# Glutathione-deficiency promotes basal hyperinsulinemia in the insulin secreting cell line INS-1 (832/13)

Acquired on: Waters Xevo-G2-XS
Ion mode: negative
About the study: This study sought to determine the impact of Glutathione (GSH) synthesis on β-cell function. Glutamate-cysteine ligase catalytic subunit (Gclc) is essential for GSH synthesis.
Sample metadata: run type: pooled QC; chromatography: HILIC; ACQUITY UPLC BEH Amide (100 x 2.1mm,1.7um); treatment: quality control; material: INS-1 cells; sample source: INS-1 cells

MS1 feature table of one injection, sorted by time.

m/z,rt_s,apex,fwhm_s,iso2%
352.145,379,8.3e4,3,-
411.163,379,3.4e4,3,-
351.141,379,1.9e4,3,-
457.157,379,1.5e4,3,-
127.050,379,1.4e4,8,-
387.117,379,1.3e4,4,-
385.134,379,1.1e4,3,-
458.190,379,1.1e4,3,-
397.145,379,7.3e3,3,-
413.375,379,6.7e3,2,-
302.060,379,5.3e3,4,-
386.118,379,1.1e4,3,-
314.098,379,7.3e3,3,-
434.140,379,6.6e3,3,-
222.098,379,1.3e4,4,-
506.159,379,1.2e4,2,-
348.090,379,6.3e3,3,-
620.245,379,5.8e3,3,13
596.193,380,1.1e4,3,-
555.165,380,9.4e3,2,-
301.070,380,5.6e3,4,-
293.099,381,1.2e4,3,-
642.247,381,1.1e4,2,-
641.243,381,7.6e3,2,-
176.055,382,1.7e4,5,-
435.125,382,1.4e4,3,-
245.076,382,1.1e4,2,-
324.093,382,8.2e3,3,-
466.171,382,7.2e3,2,-
280.105,382,4.5e4,4,-
500.200,382,2.9e4,2,5
104.034,382,7.6e3,6,-
238.094,382,6.5e3,8,-
287.094,382,6.3e4,2,-
380.059,382,5.7e4,5,9
168.026,382,3.8e4,5,-
281.106,382,2.2e4,3,-
251.097,382,1.0e4,3,-
259.093,382,8.4e3,8,-
244.061,382,5.7e3,3,-
146.271,382,6.9e4,1,-
586.174,382,3.4e4,3,12
337.062,382,2.0e4,3,-
241.083,382,1.1e4,3,-
304.059,382,1.1e4,3,-
359.045,382,1.1e4,5,-
146.845,383,3.2e4,2,-
151.061,383,2.8e4,3,-
128.296,383,1.8e4,2,-
133.051,383,7.9e3,3,-
331.054,383,6.3e3,3,-
445.369,383,3.2e4,2,-
596.201,383,1.2e4,4,-
349.071,383,1.1e4,3,-
218.067,383,9.7e3,3,-
445.542,383,7.6e3,2,-
407.166,383,7.4e3,3,-
200.056,383,6.8e3,3,-
401.202,383,6.3e3,1,-
325.183,383,6.1e3,10,-
186.076,383,5.7e3,3,-
264.110,383,9.2e4,2,-
170.044,383,7.8e4,2,-
563.257,383,6.3e4,2,5
476.148,383,4.9e4,3,-
290.089,383,3.0e4,2,-
144.065,383,2.1e4,3,-
246.097,383,1.6e4,3,-
308.418,383,1.5e4,2,-
498.132,383,1.1e4,4,-
427.147,383,6.5e3,3,-
640.168,383,5.9e3,2,-
156.066,383,5.2e3,2,-
180.086,384,7.0e4,3,1
545.212,384,4.0e4,3,-
307.432,384,3.8e4,2,-
637.218,384,3.4e4,2,-
263.123,384,2.8e4,3,-
143.081,384,1.7e4,3,-
376.100,384,1.2e4,7,-
126.055,384,8.4e3,3,-
623.219,384,5.2e3,3,-
399.109,384,8.3e4,2,-
130.048,384,8.4e3,2,-
517.174,384,7.2e3,3,-
174.040,384,5.5e4,3,-
405.161,384,8.4e3,3,-
391.093,385,2.7e4,2,-
275.086,385,1.3e4,3,-
424.577,385,6.6e3,3,-
305.096,385,5.7e3,5,-
232.063,385,2.7e4,3,-
116.034,385,1.4e4,3,-
305.100,385,6.1e3,5,-
412.144,385,1.7e4,3,-
251.094,385,5.8e3,4,-
367.106,386,3.0e4,2,-
366.108,386,6.8e3,3,-
257.077,387,6.4e4,2,-
784.151,387,2.1e4,3,8
